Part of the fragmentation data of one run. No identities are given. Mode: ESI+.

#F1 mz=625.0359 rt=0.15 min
m/z 331.9547(0.031) 393.9678(0.061) 415.9731(0.030) 455.9865(0.040) 475.9926(0.051) 477.9885(0.063) 540.0050(0.197) 541.0067(0.044) 558.0140(0.058) 622.0287(1.000) 623.0306(0.397).

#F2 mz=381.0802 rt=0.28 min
m/z 104.0729(0.156) 114.1053(0.159) 115.1058(0.182) 116.0292(0.165) 118.0664(0.205) 120.0450(0.136) 129.0643(0.131) 130.0510(0.179) 140.0242(0.139) 140.0595(0.230) 180.0751(0.156) 200.0630(0.139) 204.0623(0.159) 213.1308(0.151) 214.0694(0.128) 219.0309(0.216) 219.1731(0.176) 223.1175(0.134) 238.0652(0.170) 256.0795(0.276) 271.1352(0.276) 272.1126(0.182) 277.1128(0.148) 361.1552(0.276) 366.1604(0.134) 369.2144(0.139) 379.1577(0.151) 381.0780(1.000).

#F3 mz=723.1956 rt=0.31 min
m/z 381.0796(1.000) 382.0821(0.172) 383.0792(0.117) 622.0263(0.034).

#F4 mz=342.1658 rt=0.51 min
m/z 104.0532(0.345) 123.0564(0.373) 146.0949(0.345) 148.1087(0.334) 150.0520(0.356) 153.0677(0.486) 165.1031(0.442) 177.1014(0.381) 179.1178(0.500) 193.0979(0.458) 197.1296(0.409) 199.1081(0.387) 202.0891(0.381) 213.0872(0.740) 215.0161(0.370) 215.1011(0.663) 219.1112(0.354) 235.1070(0.354) 236.1381(0.323) 261.1197(0.437) 279.1332(0.423) 283.1650(1.000) 284.1659(0.365) 297.1436(0.536) 324.1528(0.520) 325.1401(0.867) 325.1867(0.680) 326.1237(0.323).

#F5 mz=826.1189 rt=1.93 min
m/z 188.0707(0.313) 189.0742(0.051) 205.0970(0.185) 622.0283(1.000) 623.0292(0.137).

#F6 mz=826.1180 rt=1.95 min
m/z 188.0703(0.409) 189.0762(0.054) 205.0972(0.156) 622.0283(1.000) 623.0300(0.170) 624.0391(0.039).

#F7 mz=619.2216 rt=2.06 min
m/z 125.9916(0.052) 245.9387(0.050) 261.0853(0.150) 269.9390(0.037) 287.9494(0.036) 289.9408(0.035) 290.9275(0.034) 311.9453(0.048) 321.1056(1.000) 322.1076(0.158) 323.1202(0.054) 329.9579(0.041) 331.9525(0.074) 333.9497(0.044) 349.9680(0.043) 351.9593(0.069) 353.9552(0.045) 373.9593(0.049) 393.9723(0.166) 413.9759(0.116) 415.9745(0.121) 455.9868(0.187) 457.9826(0.050) 475.9921(0.197) 477.9887(0.307) 540.0052(0.827) 541.0044(0.049) 558.0175(0.232).

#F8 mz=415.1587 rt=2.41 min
m/z 119.0948(0.071) 133.0751(0.057) 141.9175(0.058) 145.0471(0.060) 148.1161(0.064) 149.1136(0.079) 150.0977(0.061) 162.0905(0.060) 163.0369(0.114) 168.1108(0.066) 189.1081(0.074) 202.0486(0.095) 203.0438(0.060) 203.0817(0.090) 219.0735(1.000) 219.1119(0.111) 220.0745(0.208) 238.0796(0.066) 255.2017(0.058) 271.1048(0.063) 272.1489(0.063) 287.1609(0.123) 292.1157(0.076) 329.1542(0.068) 338.1804(0.077) 361.1438(0.067) 397.2051(0.076) 405.2281(0.066).

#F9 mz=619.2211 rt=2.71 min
m/z 125.9898(0.053) 261.0840(0.202) 262.0868(0.042) 287.9460(0.030) 289.9442(0.034) 321.1060(1.000) 322.1096(0.184) 323.1116(0.039) 331.9535(0.087) 351.9603(0.049) 352.9460(0.040) 353.9557(0.030) 393.9701(0.117) 413.9745(0.081) 415.9721(0.071) 455.9865(0.124) 457.9773(0.052) 475.9928(0.152) 477.9893(0.277) 540.0059(0.586) 541.0107(0.044) 558.0163(0.207).

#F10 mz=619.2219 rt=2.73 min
m/z 125.9927(0.031) 261.0854(0.130) 267.9449(0.042) 269.9386(0.040) 287.9479(0.039) 289.9449(0.083) 291.9410(0.031) 309.9536(0.054) 311.9471(0.034) 321.1058(1.000) 322.1093(0.135) 323.1068(0.032) 329.9569(0.032) 331.9547(0.083) 333.9508(0.036) 351.9579(0.059) 353.9560(0.047) 393.9701(0.218) 395.9671(0.047) 413.9770(0.165) 415.9727(0.116) 455.9849(0.243) 457.9776(0.050) 475.9906(0.205) 477.9893(0.302) 540.0059(0.964) 541.0106(0.069) 558.0141(0.352).

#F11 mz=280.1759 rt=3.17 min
m/z 120.0645(0.054) 121.0727(0.051) 133.0767(0.075) 135.0898(0.206) 147.0922(0.121) 148.0981(0.072) 158.0984(0.058) 159.0909(0.201) 160.0992(0.080) 161.0693(0.064) 161.1055(0.175) 162.1148(0.082) 163.1239(0.051) 164.0942(0.053) 173.1065(0.263) 174.1127(0.136) 175.1236(0.749) 176.1237(0.144) 177.0707(0.053) 190.1089(0.158) 191.1183(0.185) 203.1183(1.000) 204.1217(0.098) 216.1317(0.057) 221.1281(0.476) 222.1327(0.061) 227.1268(0.118) 280.1769(0.150).

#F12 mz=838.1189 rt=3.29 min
m/z 144.0803(0.169) 145.0828(0.051) 173.0632(0.037) 173.1050(0.032) 217.0974(0.196) 218.0996(0.036) 360.0790(0.031) 467.3448(0.030) 490.1136(0.031) 622.0288(1.000) 623.0314(0.195) 624.0264(0.040).

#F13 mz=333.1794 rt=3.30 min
m/z 79.0559(0.189) 103.0522(0.221) 105.0689(1.000) 133.0661(0.146) 134.0932(0.166) 142.0289(0.194) 149.1091(0.182) 162.0614(0.146) 171.0887(0.159) 175.0842(0.198) 176.0707(0.137) 186.0892(0.187) 187.0879(0.221) 189.0978(0.178) 199.0837(0.155) 205.1296(0.196) 207.1187(0.273) 213.1038(0.148) 215.1166(0.144) 229.0914(0.260) 247.1087(0.166) 271.1130(0.173) 272.1163(0.144) 286.1551(0.173) 300.1323(0.180) 314.1913(0.159) 318.0707(0.150) 331.1670(0.225).

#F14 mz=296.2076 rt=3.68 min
m/z 124.0361(0.088) 147.0917(0.187) 149.1081(0.153) 159.0914(0.113) 160.1014(0.084) 161.1056(0.097) 162.1125(0.177) 163.0876(0.090) 163.1237(0.128) 165.1051(0.147) 171.0897(0.118) 175.1250(0.141) 187.0912(0.130) 187.1250(0.147) 188.1277(0.132) 191.0825(0.097) 191.1172(0.174) 192.1040(0.110) 201.1380(0.193) 217.1056(0.095) 219.1488(0.646) 220.0966(0.095) 237.1600(1.000) 238.1620(0.168) 244.1418(0.092) 261.1682(0.144) 262.1557(0.158) 296.2052(0.170).

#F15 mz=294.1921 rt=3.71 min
m/z 133.0743(0.113) 147.0924(0.319) 148.0973(0.151) 161.1042(0.140) 163.1237(0.194) 165.0636(0.085) 165.0994(0.163) 173.1077(0.092) 175.1213(0.145) 176.1327(0.098) 185.1135(0.110) 187.1220(1.000) 188.1264(0.183) 189.1388(0.284) 191.1175(0.079) 199.1235(0.080) 200.1251(0.084) 204.1281(0.101) 205.1311(0.115) 217.1324(0.347) 219.1129(0.117) 219.1503(0.137) 232.0995(0.078) 234.1600(0.100) 235.1098(0.095) 235.1449(0.223) 237.1618(0.253) 259.1523(0.082).

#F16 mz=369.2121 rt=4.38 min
m/z 109.0979(0.226) 118.0666(0.300) 120.0785(0.458) 133.0753(0.260) 142.0317(0.360) 148.0764(0.228) 164.0691(0.239) 166.0864(0.472) 174.1292(0.219) 176.1415(0.309) 186.1089(0.235) 206.1538(0.465) 208.0959(0.246) 220.1340(0.620) 221.1283(0.253) 222.1484(0.427) 232.1350(0.539) 234.1574(0.235) 246.1552(0.221) 249.1604(0.233) 250.1444(1.000) 257.1358(0.221) 266.1744(0.631) 292.1502(0.233) 309.1935(0.678) 310.1620(0.553) 352.1482(0.260) 369.2099(0.624).

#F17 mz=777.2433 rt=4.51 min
m/z 130.0490(0.171) 145.0645(0.245) 155.0819(0.133) 177.0302(0.124) 179.0496(0.121) 181.0598(0.124) 199.0717(0.332) 317.0292(0.233) 323.1050(0.135) 343.1360(0.129) 355.0775(0.584) 373.0899(0.316) 375.1011(0.171) 399.1044(0.234) 427.1004(0.122) 429.1124(0.226) 486.1332(0.162) 519.1580(1.000) 520.1581(0.270) 521.1589(0.209) 573.1669(0.702) 574.1674(0.249) 648.1998(0.595) 649.1973(0.289) 702.2064(0.307) 703.2123(0.158) 759.2399(0.160) 777.2392(0.393).

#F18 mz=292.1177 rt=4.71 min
m/z 91.0527(0.207) 113.0732(0.185) 123.0447(0.154) 134.0593(0.199) 144.0424(0.136) 145.0748(0.256) 159.0551(0.181) 159.0938(0.138) 160.0705(0.169) 163.0577(0.175) 171.0887(0.136) 173.0766(0.169) 174.0782(0.148) 186.0925(0.173) 187.0481(0.408) 188.0596(0.185) 188.0912(0.152) 188.1141(0.136) 201.0663(1.000) 203.0771(0.238) 228.1038(0.136) 229.0612(0.693) 241.1093(0.150) 247.0739(0.368) 250.1039(0.171) 251.1538(0.183) 275.0645(0.542) 276.0699(0.252).

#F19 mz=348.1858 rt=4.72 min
m/z 112.1107(0.090) 123.0435(0.996) 124.0480(0.106) 129.1382(0.046) 137.0589(0.055) 149.1066(0.036) 165.0547(0.176) 222.1127(1.000) 223.1159(0.156) 293.1857(0.291) 294.1879(0.047).

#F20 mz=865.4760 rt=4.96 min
m/z 110.0323(0.181) 129.1015(1.000) 130.1028(0.219) 147.0756(0.273) 157.1048(0.161) 157.1805(0.163) 177.1122(0.154) 183.1479(0.143) 185.1658(0.157) 226.1147(0.217) 228.1730(0.226) 246.1457(0.260) 268.1393(0.159) 270.0746(0.152) 326.1879(0.237) 358.1720(0.163) 385.9738(0.166) 415.1627(0.148) 429.1764(0.192) 570.3199(0.186) 622.3453(0.148) 629.1495(0.143) 742.9200(0.199) 759.3867(0.163) 759.9048(0.271) 764.3708(0.150) 802.4344(0.154) 865.4765(0.785).

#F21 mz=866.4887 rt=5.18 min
m/z 91.0583(0.127) 99.0435(0.135) 172.0784(0.104) 238.0796(0.104) 261.1472(0.123) 273.1023(0.108) 290.1547(0.094) 335.0941(0.151) 373.1368(0.094) 390.1232(0.131) 518.1925(0.100) 540.1277(0.108) 574.7122(0.108) 640.5720(0.108) 649.3077(0.094) 652.3004(0.108) 670.0668(0.115) 679.6277(0.125) 684.3269(0.104) 751.2601(0.098) 765.1830(0.104) 790.7713(0.106) 851.3362(0.094) 862.4449(0.102) 863.4518(0.123) 864.0072(0.094) 864.4733(0.129) 866.4874(1.000).

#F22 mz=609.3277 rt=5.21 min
m/z 86.0958(0.103) 114.1063(0.108) 128.0834(0.104) 135.0619(0.095) 145.0806(0.097) 165.1003(0.103) 207.1498(0.113) 222.1137(1.000) 262.1184(0.097) 266.0659(0.104) 267.1286(0.101) 293.0883(0.122) 293.1824(0.237) 304.0339(0.120) 371.1986(0.394) 382.1550(0.135) 388.2349(0.101) 396.2129(0.113) 427.2816(0.139) 443.1396(0.106) 445.9167(0.112) 502.7123(0.104) 591.3400(0.112) 592.2865(0.216) 592.3280(0.097) 607.2291(0.130) 607.2678(0.112) 609.3274(0.775).

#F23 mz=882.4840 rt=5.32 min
m/z 93.0500(0.026) 108.0473(0.043) 191.1369(0.024) 197.1095(0.029) 199.1274(0.027) 212.1477(0.026) 214.1449(0.026) 320.1343(0.026) 337.1172(0.026) 372.1656(0.027) 398.1269(0.027) 400.1369(0.026) 400.4153(0.026) 542.2369(0.025) 549.1577(0.027) 588.1653(0.032) 624.3101(0.025) 647.1307(0.030) 660.2976(0.030) 709.2620(0.032) 737.1030(0.026) 774.8109(0.026) 846.7474(0.025) 878.4540(0.031) 879.4586(0.065) 879.7180(0.027) 880.4656(0.049) 882.4818(1.000).

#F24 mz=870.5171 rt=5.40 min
m/z 109.0999(0.034) 120.0815(0.054) 130.0656(0.042) 136.0737(0.040) 159.0983(0.032) 202.1269(0.031) 274.1417(0.040) 349.1591(0.032) 383.1665(0.032) 417.2031(0.031) 563.2278(0.030) 596.1780(0.035) 866.4899(0.050) 868.0096(0.040) 868.5011(1.000) 870.5143(0.498).

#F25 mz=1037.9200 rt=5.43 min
m/z 110.0705(0.396) 120.0798(0.204) 130.0621(0.229) 159.0930(0.477) 183.1486(0.167) 221.1039(1.000) 222.1120(0.167) 233.1275(0.165) 235.1479(0.190) 237.0936(0.147) 249.0971(0.928) 249.1740(0.154) 250.1003(0.267) 309.1554(0.186) 320.1333(0.344) 321.1397(0.143) 435.1621(0.880) 435.2206(0.170) 436.1647(0.204) 929.1299(0.161) 929.6331(0.134) 938.1261(0.165) 1011.9282(0.134) 1021.1290(0.154) 1030.5746(0.172) 1033.9146(0.136) 1035.2321(0.195) 1037.9175(0.647).

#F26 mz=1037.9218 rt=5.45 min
m/z 110.0706(0.307) 112.0832(0.222) 129.1025(0.126) 130.0626(0.208) 155.0820(0.125) 159.0910(0.345) 166.0593(0.230) 175.1072(0.121) 183.1479(0.128) 204.0816(0.129) 221.1018(0.808) 222.1039(0.216) 235.1408(0.168) 249.0993(1.000) 250.1014(0.318) 318.1477(0.128) 320.1331(0.444) 435.1621(0.850) 435.2171(0.160) 436.1651(0.252) 987.3905(0.204) 994.1636(0.233) 1011.9218(0.129) 1019.4296(0.129) 1033.4194(0.179) 1033.6451(0.137) 1033.9181(0.181) 1037.9258(0.620).

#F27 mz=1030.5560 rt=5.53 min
m/z 174.1058(0.071) 180.1150(0.047) 260.2002(0.055) 320.1308(0.050) 335.0977(0.043) 340.1798(0.038) 348.1028(0.048) 349.1534(0.039) 354.1348(0.044) 392.2256(0.036) 415.3004(0.038) 520.1905(0.039) 522.2196(0.039) 546.6258(0.036) 594.1648(0.038) 621.1702(0.036) 740.9842(0.037) 863.6624(0.036) 870.6828(0.040) 882.1613(0.036) 979.7734(0.039) 1001.3444(0.037) 1015.8746(0.041) 1022.4191(0.039) 1028.1300(0.038) 1028.4360(0.068) 1028.5508(0.047) 1030.5518(1.000).

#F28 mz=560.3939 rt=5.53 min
m/z 99.9857(0.131) 112.0816(0.118) 119.0687(0.111) 128.1059(0.197) 135.0920(0.120) 175.0390(0.296) 175.1226(0.120) 187.0602(0.106) 198.1102(0.124) 199.1442(0.120) 207.0691(0.235) 209.0688(0.140) 224.0807(0.120) 239.1378(0.129) 242.1280(0.140) 256.1428(0.106) 273.1680(0.115) 277.1423(0.140) 287.1347(0.163) 316.1480(0.127) 322.0992(0.134) 391.1787(0.113) 449.7017(0.109) 451.8336(0.140) 507.2189(0.140) 528.1889(0.115) 558.3814(0.688) 560.3922(1.000).

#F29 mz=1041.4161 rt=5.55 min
m/z 110.0718(0.472) 120.0800(0.378) 121.0837(0.231) 130.0623(0.411) 136.0748(0.290) 159.0900(0.902) 175.1075(0.357) 221.1036(0.580) 233.1288(0.365) 235.1429(0.414) 249.0969(1.000) 261.1233(0.325) 318.1443(0.388) 319.1438(0.257) 324.1290(0.311) 377.1557(0.724) 435.1623(0.479) 448.1921(0.241) 492.2395(0.238) 563.2202(0.995) 990.8837(0.255) 991.1459(0.241) 1018.4199(0.227) 1022.4111(0.374) 1022.6644(0.385) 1037.1746(0.325) 1037.9180(0.250) 1041.4202(0.636).

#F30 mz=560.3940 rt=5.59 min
m/z 104.1134(0.098) 110.0761(0.078) 124.0405(0.070) 130.0537(0.073) 132.0633(0.073) 150.0563(0.096) 156.0831(0.093) 159.0031(0.108) 160.0126(0.081) 161.0733(0.137) 198.1187(0.104) 199.0939(0.116) 237.1878(0.131) 245.1137(0.121) 254.1326(0.072) 259.0822(0.079) 308.1320(0.090) 356.1772(0.122) 398.3397(0.127) 400.3520(0.084) 403.2216(0.076) 433.2258(0.072) 442.0440(0.070) 516.1761(0.090) 537.2714(0.092) 548.7033(0.073) 558.3779(1.000) 560.3886(0.525).

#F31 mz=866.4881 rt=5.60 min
m/z 159.0921(0.008) 435.1666(0.005) 864.8039(0.007) 866.4870(1.000).

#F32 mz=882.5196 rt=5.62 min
m/z 117.0703(0.567) 120.0842(0.485) 121.0864(0.485) 130.0668(0.516) 147.9979(0.464) 175.1104(0.495) 261.1344(0.485) 274.1680(0.474) 325.1416(0.474) 326.1714(0.629) 351.1412(0.485) 366.0195(0.474) 398.3333(0.454) 401.6698(0.485) 410.1261(0.608) 415.3358(0.474) 417.1463(0.464) 543.2423(0.670) 557.6756(0.505) 628.7108(0.794) 630.8165(0.454) 649.5308(0.567) 668.2126(0.495) 707.5794(0.526) 827.6876(0.474) 868.5101(0.464) 880.3773(0.526) 882.5065(1.000).

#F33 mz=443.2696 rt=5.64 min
m/z 398.3420(1.000) 399.3447(0.287) 400.3480(0.039).

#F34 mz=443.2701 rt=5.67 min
m/z 85.0290(0.043) 129.0538(0.055) 398.3416(1.000) 399.3430(0.280) 400.3487(0.060).

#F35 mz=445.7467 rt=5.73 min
m/z 72.0628(0.040) 85.0337(0.035) 97.0276(0.036) 98.0330(0.033) 98.0941(0.075) 111.0469(0.032) 112.0501(0.036) 112.0901(0.037) 129.0533(0.030) 145.0498(0.035) 147.0641(0.034) 344.1425(0.034) 398.3419(1.000) 399.3455(0.418) 400.3441(0.120) 445.7487(0.346).

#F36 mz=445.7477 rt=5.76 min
m/z 83.0695(0.035) 85.0274(0.049) 98.0975(0.038) 111.0442(0.030) 126.1300(0.036) 129.0531(0.030) 145.0524(0.039) 147.0609(0.046) 149.0788(0.038) 223.0849(0.030) 398.3405(1.000) 398.4050(0.033) 399.3455(0.341) 400.3492(0.080) 401.3539(0.036) 445.7440(0.224).

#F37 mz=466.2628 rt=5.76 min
m/z 83.0529(0.063) 86.9726(0.066) 97.0256(0.059) 98.1003(0.051) 98.9837(0.110) 105.0019(0.054) 105.0746(0.056) 111.0441(0.062) 121.0648(0.053) 124.9919(0.103) 140.9859(0.050) 142.0432(0.073) 163.0756(0.066) 164.9952(0.082) 167.0175(0.070) 189.1711(0.089) 201.0072(0.061) 209.0198(0.084) 227.0355(0.100) 228.0416(0.071) 239.0195(0.052) 302.8323(0.069) 308.6754(0.070) 311.0463(0.056) 317.6793(0.061) 380.4276(0.056) 398.3414(1.000) 399.3406(0.216).

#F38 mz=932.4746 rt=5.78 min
m/z 185.1669(0.054) 201.0852(0.049) 213.0699(0.071) 285.0162(0.058) 306.1771(0.055) 317.0641(0.074) 326.1666(0.053) 334.1814(0.055) 367.1427(0.058) 392.1157(0.050) 397.1241(0.066) 473.0968(0.069) 534.1237(0.050) 561.0759(0.062) 597.9907(0.077) 634.1522(0.060) 640.5020(0.056) 672.8753(0.061) 706.4508(0.157) 712.6133(0.050) 734.2184(0.058) 786.1657(0.050) 786.4362(0.096) 806.0423(0.062) 887.2659(0.055) 906.8826(0.064) 915.4551(0.071) 932.4749(1.000).

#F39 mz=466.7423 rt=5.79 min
m/z 83.0491(0.300) 84.0433(0.366) 98.1000(0.160) 98.9819(0.237) 129.0530(0.143) 134.9850(0.186) 138.1249(0.143) 140.9930(0.171) 151.0147(0.274) 152.1069(0.149) 163.0463(0.129) 163.1086(0.129) 164.9962(0.357) 167.0136(0.163) 169.1257(0.129) 209.0198(0.337) 227.0315(0.263) 227.0732(0.174) 293.0595(0.137) 308.1530(0.169) 309.1821(0.137) 336.1325(0.160) 359.6870(0.146) 397.3857(0.131) 398.3407(1.000) 398.4032(0.143) 399.3456(0.428) 400.3526(0.286).

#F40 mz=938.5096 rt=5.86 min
m/z 189.0733(0.025) 233.1628(0.016) 263.1271(0.016) 267.0410(0.016) 275.1599(0.016) 289.1633(0.017) 296.9888(0.024) 347.1020(0.015) 380.3312(0.016) 382.4079(0.019) 398.3377(0.020) 409.1884(0.015) 440.9492(0.018) 493.1910(0.016) 531.6678(0.017) 563.5463(0.018) 589.7869(0.016) 621.1208(0.016) 643.1463(0.016) 834.5111(0.016) 853.5353(0.020) 886.9872(0.016) 894.1849(0.033) 894.5195(0.138) 895.5203(0.078) 896.4905(0.028) 934.0520(0.016) 938.5082(1.000).

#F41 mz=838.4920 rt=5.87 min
m/z 111.0462(0.031) 121.0952(0.048) 127.0392(0.043) 158.0892(0.030) 165.0876(0.030) 187.0249(0.036) 216.1194(0.050) 225.0939(0.031) 314.0939(0.031) 331.1241(0.039) 335.1815(0.030) 385.0292(0.035) 424.6930(0.033) 432.1846(0.037) 435.1562(0.030) 443.0263(0.030) 497.1776(0.031) 500.1836(0.030) 544.2252(0.033) 566.0555(0.033) 642.8287(0.036) 677.6803(0.037) 697.3172(0.033) 710.5974(0.030) 720.5063(0.035) 834.8363(0.032) 836.1007(0.031) 838.4908(1.000).

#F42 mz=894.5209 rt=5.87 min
m/z 107.9674(0.014) 114.0585(0.010) 120.9967(0.011) 154.1638(0.012) 175.1069(0.023) 290.0973(0.011) 295.1037(0.010) 363.1266(0.010) 365.1089(0.012) 375.1560(0.009) 388.0941(0.009) 413.1800(0.010) 435.1801(0.011) 465.1767(0.011) 484.1978(0.010) 487.2390(0.013) 493.2263(0.011) 649.0242(0.012) 671.2719(0.013) 678.1359(0.011) 714.3019(0.010) 784.2710(0.009) 852.4767(0.013) 888.5891(0.012) 888.7646(0.011) 891.8081(0.013) 894.5190(1.000).

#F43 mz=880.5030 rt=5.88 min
m/z 116.0720(0.038) 136.0771(0.060) 200.1163(0.037) 207.0613(0.036) 230.1516(0.040) 239.1024(0.038) 261.1227(0.040) 314.1750(0.040) 319.2172(0.037) 340.1176(0.037) 387.1272(0.037) 389.2348(0.044) 425.9971(0.046) 437.7609(0.039) 544.8795(0.041) 593.2330(0.037) 599.9904(0.045) 608.2496(0.047) 622.0333(0.039) 626.0911(0.044) 643.1866(0.038) 742.2244(0.037) 758.0060(0.038) 781.3281(0.040) 852.5320(0.046) 853.4888(0.046) 878.7337(0.040) 880.5067(1.000).

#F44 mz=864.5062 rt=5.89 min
m/z 84.0801(0.096) 142.0479(0.089) 145.1022(0.085) 177.1228(0.114) 187.0854(0.098) 285.1268(0.081) 320.2304(0.078) 323.1369(0.078) 339.0183(0.092) 382.6567(0.078) 487.3136(0.078) 497.3061(0.081) 622.0229(0.096) 650.9757(0.090) 653.3216(0.080) 676.5367(0.094) 684.8629(0.099) 697.2898(0.080) 703.6233(0.098) 752.1324(0.087) 756.3426(0.098) 810.9605(0.081) 835.7672(0.078) 840.1646(0.090) 851.5162(0.081) 852.5724(0.080) 862.5071(0.087) 864.5060(1.000).

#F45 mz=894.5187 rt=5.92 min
m/z 893.9827(0.006) 894.3331(0.007) 894.4085(0.006) 894.5203(1.000) 894.7178(0.007) 894.9385(0.005).

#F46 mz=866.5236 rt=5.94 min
m/z 83.0550(0.013) 110.0717(0.012) 116.0849(0.011) 187.0875(0.013) 206.1582(0.013) 208.0783(0.012) 245.1075(0.014) 261.1474(0.011) 271.2360(0.012) 273.8554(0.014) 299.2135(0.018) 303.1368(0.012) 305.2002(0.011) 334.1159(0.011) 408.0591(0.012) 410.6942(0.013) 423.2929(0.014) 491.2017(0.014) 562.5792(0.012) 681.5422(0.012) 702.2161(0.016) 707.3364(0.014) 713.9939(0.014) 831.3634(0.019) 834.3713(0.012) 857.8294(0.013) 864.5213(0.057) 866.5219(1.000).

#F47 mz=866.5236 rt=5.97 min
m/z 120.0798(0.083) 132.9903(0.033) 140.0524(0.036) 159.0900(0.058) 183.0947(0.053) 197.9619(0.037) 314.1784(0.039) 321.2524(0.038) 342.1374(0.039) 358.0821(0.034) 360.1960(0.040) 393.0610(0.039) 397.0367(0.034) 416.0464(0.037) 435.1563(0.047) 471.1955(0.041) 508.0720(0.036) 622.1370(0.042) 629.9578(0.036) 642.0928(0.038) 662.6041(0.044) 664.1507(0.036) 744.5283(0.040) 796.0865(0.040) 848.9014(0.048) 860.5449(0.042) 864.5176(0.061) 866.5240(1.000).

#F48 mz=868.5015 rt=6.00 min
m/z 124.0383(0.110) 175.1200(0.088) 184.0726(0.088) 186.0906(0.144) 199.0770(0.090) 203.0608(0.078) 214.1654(0.094) 221.1083(0.076) 226.9682(0.086) 261.1441(0.084) 280.1628(0.108) 284.1306(0.090) 315.1625(0.076) 351.9792(0.090) 525.0452(0.116) 559.7764(0.082) 562.8243(0.098) 572.1174(0.086) 584.6409(0.088) 593.2154(0.078) 610.9103(0.084) 687.1127(0.082) 694.0936(0.076) 694.7433(0.078) 770.4615(0.080) 865.5043(0.080) 866.5199(0.535) 868.5026(1.000).

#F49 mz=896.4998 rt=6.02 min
m/z 120.0788(0.087) 142.0764(0.087) 163.1467(0.076) 176.0898(0.083) 189.1620(0.078) 203.1913(0.078) 238.0675(0.070) 274.1122(0.081) 314.1504(0.076) 336.7671(0.078) 357.2212(0.079) 389.1526(0.068) 423.1334(0.072) 429.1466(0.085) 440.1731(0.072) 446.0580(0.081) 476.4978(0.081) 559.5697(0.078) 560.0261(0.092) 594.9798(0.072) 660.3492(0.085) 678.5659(0.103) 721.1258(0.081) 766.4271(0.083) 771.7759(0.089) 878.6103(0.083) 894.5166(0.666) 896.5026(1.000).

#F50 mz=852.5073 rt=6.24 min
m/z 159.0908(0.088) 173.1496(0.082) 204.0594(0.095) 211.1152(0.078) 211.1614(0.119) 226.1064(0.082) 249.0988(0.080) 254.1166(0.093) 291.9459(0.074) 429.9294(0.089) 442.9892(0.080) 517.1431(0.078) 520.5717(0.080) 521.0255(0.074) 522.1971(0.078) 530.2200(0.080) 554.0332(0.078) 567.3525(0.082) 574.0118(0.074) 578.6564(0.078) 601.0722(0.095) 622.0677(0.078) 645.0488(0.084) 671.1586(0.107) 706.9555(0.078) 774.4239(0.078) 839.1392(0.084) 852.5060(1.000).

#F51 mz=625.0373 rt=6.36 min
m/z 331.9533(0.032) 393.9709(0.033) 413.9759(0.032) 415.9729(0.032) 455.9846(0.038) 475.9919(0.056) 477.9869(0.070) 540.0064(0.142) 541.0105(0.044) 558.0150(0.050) 622.0275(1.000) 623.0312(0.427).

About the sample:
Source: Solanum tuberosum
Mass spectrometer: maXis Impact
Preparation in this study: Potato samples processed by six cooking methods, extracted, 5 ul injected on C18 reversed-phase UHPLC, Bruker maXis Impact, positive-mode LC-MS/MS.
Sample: treatment: Chips; method: C18 reversed-phase, positive polarity, maXis Impact; material: potato tuber; flesh color: White; strain: Atlantic
Dataset: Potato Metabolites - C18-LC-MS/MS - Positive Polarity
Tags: Potato metabolites
